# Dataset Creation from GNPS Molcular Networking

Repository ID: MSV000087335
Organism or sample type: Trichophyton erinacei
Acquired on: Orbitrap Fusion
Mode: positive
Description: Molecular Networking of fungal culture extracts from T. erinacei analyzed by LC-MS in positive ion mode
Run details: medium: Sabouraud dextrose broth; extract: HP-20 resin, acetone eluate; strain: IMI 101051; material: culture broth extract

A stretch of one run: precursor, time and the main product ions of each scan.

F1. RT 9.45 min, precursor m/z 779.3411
353.252 = 7; 381.156 = 15; 439.277 = 5; 466.256 = 6; 494.237 = 32; 495.197 = 4; 512.117 = 5; 551.237 = 5; 591.300 = 27; 592.277 = 9
609.242 = 57; 610.180 = 15; 622.269 = 4; 648.255 = 26; 649.162 = 7; 665.383 = 5; 666.279 = 19; 667.199 = 6; 676.428 = 8; 677.351 = 5
704.544 = 45; 705.402 = 4; 733.353 = 6; 734.333 = 7; 751.356 = 67; 752.372 = 19; 761.356 = 100; 762.390 = 36

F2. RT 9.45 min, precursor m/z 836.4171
381.189 = 11; 455.102 = 8; 523.266 = 8; 524.247 = 5; 535.195 = 6; 536.398 = 4; 551.281 = 21; 591.301 = 5; 620.364 = 6; 648.363 = 13
666.308 = 72; 667.163 = 17; 667.928 = 6; 688.261 = 4; 705.301 = 13; 706.403 = 10; 723.356 = 7; 724.256 = 11; 733.366 = 10; 756.206 = 4
761.245 = 13; 762.551 = 9; 790.349 = 13; 791.210 = 4; 808.411 = 52; 809.345 = 17; 818.356 = 100; 819.280 = 22

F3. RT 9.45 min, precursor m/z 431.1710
204.075 = 8; 205.160 = 10; 233.189 = 51; 243.137 = 26; 249.166 = 5; 261.075 = 100; 262.034 = 7; 272.110 = 9; 279.135 = 19; 290.159 = 3
300.168 = 20; 301.078 = 5; 318.104 = 15; 342.055 = 6; 343.159 = 4; 345.339 = 5; 346.098 = 13; 371.185 = 5; 374.167 = 62; 375.167 = 9
385.105 = 5; 386.139 = 5; 387.158 = 5; 402.131 = 6; 403.187 = 24; 412.137 = 9; 413.183 = 23; 414.178 = 12

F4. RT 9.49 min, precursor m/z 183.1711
70.054 = 6; 127.100 = 15; 138.182 = 100; 139.170 = 5; 155.161 = 83; 156.140 = 4

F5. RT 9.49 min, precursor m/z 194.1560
81.089 = 8; 86.071 = 5; 98.121 = 11; 124.042 = 11; 126.050 = 6; 138.092 = 30; 139.149 = 5; 150.177 = 6; 151.089 = 18; 152.114 = 74
153.010 = 6; 165.141 = 10; 166.095 = 100; 167.047 = 10

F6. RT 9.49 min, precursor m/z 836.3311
286.146 = 16; 341.147 = 9; 353.221 = 7; 399.149 = 100; 400.141 = 20; 438.203 = 11; 439.194 = 4; 456.161 = 54; 457.154 = 11; 551.207 = 15
608.289 = 3; 666.311 = 58; 667.295 = 22; 685.201 = 3; 693.255 = 3; 703.275 = 8; 704.302 = 4; 721.260 = 30; 722.270 = 8; 723.243 = 6
724.241 = 4; 739.354 = 5; 740.400 = 3; 800.295 = 4; 818.305 = 5

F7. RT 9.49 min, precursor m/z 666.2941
286.123 = 19; 353.253 = 12; 381.157 = 11; 382.150 = 7; 399.179 = 73; 400.109 = 7; 438.149 = 11; 440.158 = 4; 450.235 = 5; 456.085 = 64
457.067 = 11; 478.179 = 10; 496.207 = 20; 497.112 = 5; 535.206 = 13; 551.085 = 9; 551.966 = 5; 553.216 = 7; 563.320 = 6; 569.152 = 5
579.236 = 27; 591.206 = 61; 592.229 = 7; 620.414 = 18; 638.316 = 24; 639.251 = 8; 648.267 = 100; 649.140 = 16

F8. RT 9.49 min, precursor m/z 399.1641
116.058 = 7; 142.000 = 5; 171.202 = 8; 173.112 = 62; 173.965 = 4; 199.210 = 5; 226.945 = 9; 284.114 = 18; 286.190 = 100; 287.168 = 17
296.149 = 21; 302.195 = 9; 363.098 = 11; 381.275 = 4

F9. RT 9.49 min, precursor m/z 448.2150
169.098 = 4; 195.051 = 5; 252.068 = 5; 264.152 = 5; 277.090 = 100; 277.984 = 17; 294.108 = 4; 322.134 = 6; 323.168 = 5; 334.098 = 8
349.119 = 4; 351.112 = 22; 352.026 = 3; 363.234 = 19; 364.053 = 5; 376.183 = 3; 379.141 = 32; 380.123 = 4; 391.179 = 18; 392.132 = 6
402.226 = 11; 403.179 = 4; 420.209 = 78; 421.193 = 13; 430.192 = 10

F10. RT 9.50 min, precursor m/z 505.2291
361.214 = 3; 380.099 = 8; 406.118 = 7; 408.158 = 25; 409.146 = 6; 432.189 = 13; 433.100 = 4; 436.214 = 27; 442.115 = 3; 448.224 = 5
459.190 = 6; 460.185 = 12; 461.295 = 3; 477.206 = 100; 478.229 = 31; 486.197 = 8; 487.209 = 36; 488.155 = 16

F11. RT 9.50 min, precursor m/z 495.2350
209.110 = 9; 231.874 = 3; 250.180 = 7; 279.158 = 3; 299.124 = 5; 324.339 = 7; 332.013 = 4; 341.253 = 15; 353.267 = 7; 362.967 = 3
367.208 = 5; 369.198 = 8; 381.168 = 100; 382.192 = 31; 398.121 = 5; 405.939 = 12; 408.155 = 4; 420.221 = 18; 421.043 = 5; 423.135 = 5
424.004 = 5; 432.323 = 3; 450.324 = 6; 451.210 = 4; 477.180 = 20; 478.289 = 39; 481.297 = 9; 485.511 = 5

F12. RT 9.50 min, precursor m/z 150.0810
68.028 = 12; 80.075 = 6; 82.108 = 4; 83.043 = 39; 94.126 = 5; 106.130 = 100; 120.104 = 4; 122.116 = 90; 123.073 = 4; 132.143 = 62

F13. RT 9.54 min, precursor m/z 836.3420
286.028 = 11; 341.100 = 5; 353.203 = 6; 381.307 = 4; 399.184 = 100; 400.124 = 17; 438.169 = 9; 439.140 = 4; 456.186 = 43; 457.110 = 13
551.236 = 11; 569.205 = 3; 579.184 = 4; 664.251 = 4; 666.330 = 52; 667.333 = 12; 703.247 = 11; 704.333 = 3; 721.298 = 27; 722.244 = 6
723.297 = 6; 724.595 = 3; 739.246 = 7; 740.186 = 4; 818.321 = 5

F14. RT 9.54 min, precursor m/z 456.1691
170.985 = 8; 227.149 = 3; 266.041 = 6; 284.048 = 8; 285.143 = 5; 286.120 = 100; 287.198 = 13; 341.155 = 44; 342.111 = 10; 343.039 = 7
399.100 = 9; 420.971 = 6; 428.152 = 10; 429.259 = 5; 438.179 = 38; 439.085 = 8

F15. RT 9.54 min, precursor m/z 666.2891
353.196 = 14; 381.238 = 25; 399.115 = 10; 400.036 = 4; 438.193 = 6; 440.234 = 3; 456.178 = 19; 478.186 = 15; 494.238 = 5; 496.199 = 14
535.273 = 11; 553.224 = 7; 563.260 = 6; 569.282 = 4; 579.341 = 6; 591.230 = 42; 592.242 = 10; 620.249 = 20; 638.280 = 41; 639.246 = 5
648.306 = 100; 649.254 = 16; 650.020 = 4

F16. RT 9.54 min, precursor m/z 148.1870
67.009 = 6; 79.103 = 3; 94.084 = 100; 107.124 = 26; 119.129 = 12; 120.117 = 67; 121.055 = 5; 131.149 = 69; 132.166 = 4; 133.059 = 83

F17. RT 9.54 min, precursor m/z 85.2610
57.047 = 29; 66.980 = 100; 67.950 = 3

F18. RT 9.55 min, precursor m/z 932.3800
381.183 = 8; 382.181 = 10; 409.130 = 4; 438.195 = 5; 495.220 = 100; 496.153 = 19; 551.340 = 10; 552.226 = 61; 553.098 = 19; 555.578 = 5
635.275 = 4; 665.094 = 6; 685.154 = 4; 694.237 = 6; 703.243 = 3; 704.340 = 4; 721.297 = 31; 722.338 = 16; 762.351 = 47; 763.397 = 31
818.337 = 7; 819.326 = 12; 896.321 = 5; 914.390 = 14; 915.522 = 6

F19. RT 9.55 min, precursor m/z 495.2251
155.096 = 5; 182.162 = 7; 198.973 = 5; 212.140 = 100; 213.245 = 8; 227.141 = 13; 251.202 = 34; 268.256 = 10; 269.197 = 63; 270.137 = 7
284.064 = 18; 285.005 = 5; 347.390 = 4; 363.062 = 8; 374.113 = 5; 380.242 = 11; 381.205 = 30; 382.161 = 98; 383.104 = 24; 392.147 = 11
393.210 = 6; 404.302 = 7; 426.083 = 5; 435.032 = 6; 436.026 = 9; 466.209 = 6; 467.156 = 34; 477.203 = 20

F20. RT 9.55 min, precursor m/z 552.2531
171.006 = 5; 212.221 = 69; 229.290 = 3; 269.037 = 4; 284.086 = 10; 341.055 = 6; 364.345 = 5; 381.179 = 4; 382.180 = 100; 383.241 = 28
404.182 = 3; 438.128 = 12; 471.061 = 4; 492.324 = 3; 495.189 = 22; 507.595 = 6; 523.257 = 6; 530.073 = 3; 533.217 = 3; 534.249 = 40
535.060 = 7; 542.609 = 3

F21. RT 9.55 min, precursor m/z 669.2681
307.098 = 8; 328.046 = 8; 345.172 = 14; 364.153 = 49; 365.064 = 25; 402.225 = 35; 412.052 = 19; 413.872 = 8; 416.346 = 18; 461.084 = 8
501.130 = 50; 502.099 = 16; 515.161 = 79; 516.152 = 35; 538.308 = 8; 558.204 = 19; 570.189 = 25; 572.256 = 11; 586.176 = 100; 587.071 = 34
612.067 = 22; 613.171 = 11; 626.085 = 8; 641.136 = 13; 651.317 = 58; 652.198 = 13; 653.166 = 21; 660.416 = 9

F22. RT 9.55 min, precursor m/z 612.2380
328.099 = 26; 329.145 = 8; 402.031 = 17; 403.153 = 6; 412.169 = 37; 413.091 = 11; 428.135 = 41; 441.172 = 5; 443.095 = 6; 444.059 = 11
449.015 = 5; 481.091 = 5; 497.190 = 25; 499.270 = 7; 509.301 = 9; 510.119 = 9; 515.169 = 29; 515.851 = 6; 525.186 = 6; 543.348 = 6
551.135 = 5; 552.252 = 8; 553.300 = 6; 576.101 = 14; 593.153 = 5; 594.253 = 100; 595.322 = 18; 596.171 = 6

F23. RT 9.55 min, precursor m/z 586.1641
373.139 = 60; 374.060 = 19; 374.813 = 3; 391.149 = 4; 431.127 = 4; 469.992 = 8; 473.099 = 6; 486.006 = 3; 488.053 = 7; 541.168 = 100
542.222 = 54; 558.401 = 7; 568.214 = 6; 569.939 = 5

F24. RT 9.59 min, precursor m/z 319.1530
109.095 = 5; 153.081 = 9; 164.124 = 15; 166.141 = 12; 167.068 = 4; 181.106 = 17; 192.108 = 7; 194.112 = 100; 195.131 = 11; 209.188 = 23
221.175 = 4; 222.106 = 12; 223.163 = 5; 225.113 = 5; 235.134 = 51; 236.050 = 7; 263.038 = 14; 291.170 = 32; 292.159 = 5; 301.088 = 4

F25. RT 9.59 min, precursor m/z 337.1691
221.131 = 31; 289.123 = 29; 290.003 = 3; 301.115 = 4; 307.166 = 4; 308.151 = 3; 309.178 = 100; 310.143 = 6; 319.153 = 38

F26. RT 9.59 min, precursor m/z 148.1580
55.903 = 5; 79.062 = 5; 81.997 = 6; 91.018 = 5; 94.069 = 100; 95.038 = 17; 106.116 = 5; 107.070 = 13; 118.994 = 18; 120.116 = 66
121.154 = 9; 131.084 = 73; 132.149 = 12; 133.056 = 100

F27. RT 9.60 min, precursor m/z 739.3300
268.090 = 7; 278.196 = 5; 302.102 = 67; 303.032 = 10; 353.199 = 54; 354.308 = 8; 359.112 = 18; 381.155 = 37; 382.307 = 6; 392.193 = 5
393.162 = 4; 410.235 = 45; 411.301 = 10; 420.248 = 17; 421.116 = 3; 438.281 = 100; 439.239 = 25; 482.155 = 6; 483.232 = 3; 523.257 = 5
551.262 = 25; 552.231 = 7; 569.264 = 96; 570.203 = 24; 626.303 = 8; 664.238 = 8; 721.284 = 12; 722.280 = 3

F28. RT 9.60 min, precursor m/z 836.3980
353.190 = 9; 381.120 = 15; 399.220 = 9; 438.184 = 6; 456.097 = 8; 523.278 = 10; 535.289 = 9; 551.372 = 24; 552.266 = 7; 592.342 = 7
609.082 = 6; 620.258 = 6; 648.343 = 46; 649.300 = 29; 666.288 = 42; 667.286 = 10; 689.306 = 6; 705.169 = 23; 723.316 = 26; 724.313 = 7
734.428 = 6; 761.313 = 35; 762.264 = 8; 790.401 = 20; 808.387 = 93; 809.389 = 16; 818.347 = 100; 819.414 = 47

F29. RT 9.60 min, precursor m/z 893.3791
353.085 = 5; 381.196 = 7; 455.938 = 8; 535.324 = 6; 564.327 = 5; 580.303 = 16; 608.078 = 15; 609.273 = 10; 620.010 = 4; 626.290 = 5
667.216 = 5; 705.216 = 30; 721.480 = 5; 723.326 = 37; 744.189 = 5; 762.312 = 13; 763.391 = 6; 780.128 = 14; 780.960 = 7; 790.330 = 12
791.348 = 6; 818.322 = 41; 847.356 = 9; 857.358 = 7; 865.306 = 78; 866.382 = 24; 875.368 = 100; 876.448 = 23

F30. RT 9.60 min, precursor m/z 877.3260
387.256 = 5; 406.174 = 6; 415.251 = 5; 463.227 = 18; 464.127 = 4; 560.252 = 5; 640.270 = 5; 730.309 = 27; 731.369 = 5; 849.346 = 100
850.350 = 31; 851.214 = 3

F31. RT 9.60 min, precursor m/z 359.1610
143.078 = 15; 171.005 = 46; 171.955 = 3; 214.147 = 6; 242.139 = 100; 243.132 = 9; 246.140 = 11; 260.049 = 11; 313.185 = 28; 341.161 = 20

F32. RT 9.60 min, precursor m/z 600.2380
452.207 = 3; 456.209 = 17; 484.132 = 3; 486.137 = 4; 534.186 = 59; 535.158 = 17; 536.054 = 3; 546.214 = 24; 547.174 = 9; 555.213 = 4
563.330 = 5; 564.242 = 100; 565.204 = 23; 571.241 = 8; 572.247 = 6; 573.163 = 4; 581.151 = 13; 582.184 = 15; 583.186 = 9

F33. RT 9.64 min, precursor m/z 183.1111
70.047 = 5; 127.159 = 18; 138.182 = 100; 155.125 = 77; 156.074 = 5

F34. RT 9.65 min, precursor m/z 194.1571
81.109 = 11; 85.875 = 3; 96.019 = 4; 110.074 = 10; 114.037 = 5; 122.901 = 4; 125.996 = 12; 134.988 = 5; 137.154 = 8; 138.061 = 28
138.886 = 4; 147.984 = 5; 150.060 = 6; 151.034 = 13; 152.110 = 64; 152.946 = 10; 165.036 = 29; 166.089 = 100; 167.019 = 78; 179.203 = 5
185.087 = 42

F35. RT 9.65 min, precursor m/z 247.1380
134.105 = 3; 144.115 = 100; 145.090 = 6; 161.057 = 12; 201.150 = 37; 202.080 = 4; 219.106 = 6; 229.089 = 8

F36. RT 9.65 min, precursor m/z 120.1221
90.874 = 6; 93.037 = 88; 103.043 = 100

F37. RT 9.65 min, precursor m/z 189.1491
120.070 = 46; 121.100 = 4; 144.059 = 100; 145.108 = 10; 148.091 = 5; 161.099 = 17; 172.026 = 7

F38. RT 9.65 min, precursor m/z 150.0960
68.046 = 10; 79.979 = 6; 83.022 = 26; 94.060 = 10; 106.075 = 100; 122.135 = 87; 132.112 = 50; 133.103 = 5

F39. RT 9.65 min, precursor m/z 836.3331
284.110 = 3; 286.106 = 12; 341.128 = 9; 353.145 = 6; 381.172 = 3; 399.163 = 100; 400.182 = 17; 438.121 = 11; 456.210 = 39; 457.219 = 7
551.294 = 12; 579.205 = 4; 608.234 = 3; 648.229 = 5; 664.316 = 4; 666.257 = 55; 667.263 = 22; 693.286 = 4; 703.349 = 8; 721.294 = 33
722.282 = 11; 723.335 = 9; 724.257 = 4; 739.228 = 7; 818.309 = 9; 819.358 = 3

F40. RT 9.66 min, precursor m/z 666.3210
286.123 = 12; 286.950 = 8; 353.235 = 10; 381.157 = 21; 382.127 = 7; 399.204 = 57; 400.219 = 12; 438.151 = 6; 449.131 = 5; 456.185 = 51
457.135 = 11; 478.120 = 10; 496.260 = 10; 535.232 = 10; 545.254 = 6; 551.222 = 11; 553.198 = 10; 563.264 = 5; 569.211 = 5; 579.283 = 19
580.373 = 10; 591.258 = 64; 592.214 = 10; 620.169 = 6; 638.231 = 32; 639.363 = 8; 648.300 = 100; 649.251 = 25

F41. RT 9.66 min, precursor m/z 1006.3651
381.109 = 3; 399.165 = 8; 456.172 = 15; 523.239 = 4; 551.124 = 7; 569.296 = 4; 626.321 = 3; 666.136 = 7; 667.162 = 5; 721.247 = 7
818.332 = 7; 836.291 = 100; 837.403 = 36; 891.330 = 9; 892.289 = 6; 893.371 = 8; 903.406 = 3; 931.271 = 5; 932.478 = 5; 960.256 = 4
978.357 = 19; 979.482 = 7; 988.426 = 33; 989.332 = 11

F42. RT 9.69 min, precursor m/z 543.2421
173.123 = 16; 177.045 = 14; 195.076 = 22; 199.136 = 13; 242.991 = 27; 283.114 = 15; 287.247 = 42; 305.144 = 71; 331.284 = 21; 349.209 = 52
364.203 = 13; 393.225 = 19; 411.227 = 16; 437.266 = 36; 455.162 = 57; 472.343 = 16; 477.250 = 37; 499.151 = 100; 500.151 = 23; 507.242 = 36
514.229 = 19; 515.250 = 44; 516.103 = 14; 524.215 = 36; 525.183 = 58; 526.255 = 61; 533.386 = 15; 534.212 = 12

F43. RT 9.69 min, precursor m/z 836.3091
286.112 = 16; 341.046 = 13; 381.175 = 6; 399.182 = 100; 400.084 = 11; 410.136 = 7; 438.306 = 11; 456.145 = 43; 457.189 = 8; 533.241 = 3
551.404 = 15; 552.213 = 4; 666.309 = 61; 667.325 = 21; 703.385 = 6; 721.320 = 31; 722.216 = 9; 723.206 = 6; 739.286 = 4; 818.352 = 4

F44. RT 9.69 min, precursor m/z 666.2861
286.102 = 7; 353.132 = 15; 354.161 = 6; 381.194 = 22; 399.067 = 18; 440.239 = 5; 456.154 = 11; 478.259 = 12; 479.198 = 6; 496.198 = 12
497.275 = 5; 507.165 = 5; 535.268 = 17; 551.284 = 4; 553.299 = 9; 563.182 = 8; 564.138 = 4; 579.058 = 3; 591.282 = 50; 592.320 = 9
620.253 = 9; 621.096 = 4; 638.272 = 41; 639.427 = 3; 648.288 = 100; 649.290 = 26

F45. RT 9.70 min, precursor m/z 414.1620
169.099 = 15; 244.130 = 98; 245.036 = 9; 268.053 = 7; 301.188 = 6; 311.180 = 15; 339.150 = 100; 340.079 = 16; 396.208 = 7

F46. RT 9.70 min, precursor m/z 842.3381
286.083 = 14; 414.183 = 30; 444.031 = 11; 507.194 = 22; 542.060 = 18; 546.765 = 12; 595.202 = 17; 599.222 = 92; 600.177 = 35; 631.277 = 12
672.382 = 18; 725.752 = 11; 762.167 = 22; 766.044 = 14; 767.491 = 16; 768.428 = 12; 778.209 = 17; 796.385 = 12; 801.203 = 12; 806.570 = 25
807.196 = 27; 814.418 = 30; 815.262 = 26; 816.209 = 27; 818.805 = 14; 823.447 = 58; 824.240 = 100; 825.470 = 68

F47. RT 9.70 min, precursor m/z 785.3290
339.267 = 13; 341.013 = 7; 445.134 = 12; 452.193 = 6; 458.177 = 8; 486.222 = 21; 487.384 = 8; 503.154 = 8; 504.100 = 6; 559.136 = 6
570.264 = 8; 592.277 = 6; 598.181 = 7; 615.299 = 24; 616.350 = 20; 620.273 = 9; 654.367 = 10; 656.312 = 15; 665.044 = 10; 672.183 = 12
673.287 = 7; 710.287 = 17; 711.717 = 6; 740.347 = 13; 757.327 = 90; 758.327 = 28; 767.347 = 100; 768.222 = 26

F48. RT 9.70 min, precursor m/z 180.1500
80.048 = 64; 81.018 = 4; 83.034 = 6; 94.048 = 4; 101.139 = 22; 120.126 = 5; 134.114 = 4; 150.065 = 100; 151.073 = 10; 162.088 = 5

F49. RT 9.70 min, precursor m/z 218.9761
191.121 = 8; 191.987 = 9; 213.048 = 9; 214.015 = 20; 215.049 = 49; 216.095 = 100; 216.871 = 4

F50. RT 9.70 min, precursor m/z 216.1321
136.953 = 25; 168.096 = 19; 189.005 = 21; 190.100 = 100; 191.168 = 12; 193.139 = 10; 202.127 = 18; 203.241 = 19; 214.029 = 9

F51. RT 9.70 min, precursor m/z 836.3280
284.061 = 3; 286.162 = 14; 341.187 = 6; 353.245 = 5; 381.102 = 5; 399.225 = 100; 400.240 = 17; 410.114 = 3; 438.206 = 13; 456.209 = 42
457.179 = 10; 523.407 = 3; 533.197 = 3; 551.226 = 15; 552.366 = 4; 648.306 = 3; 664.269 = 4; 666.319 = 58; 667.294 = 17; 703.255 = 8
721.263 = 32; 722.216 = 10; 723.255 = 7; 724.450 = 4; 739.313 = 6; 818.251 = 7
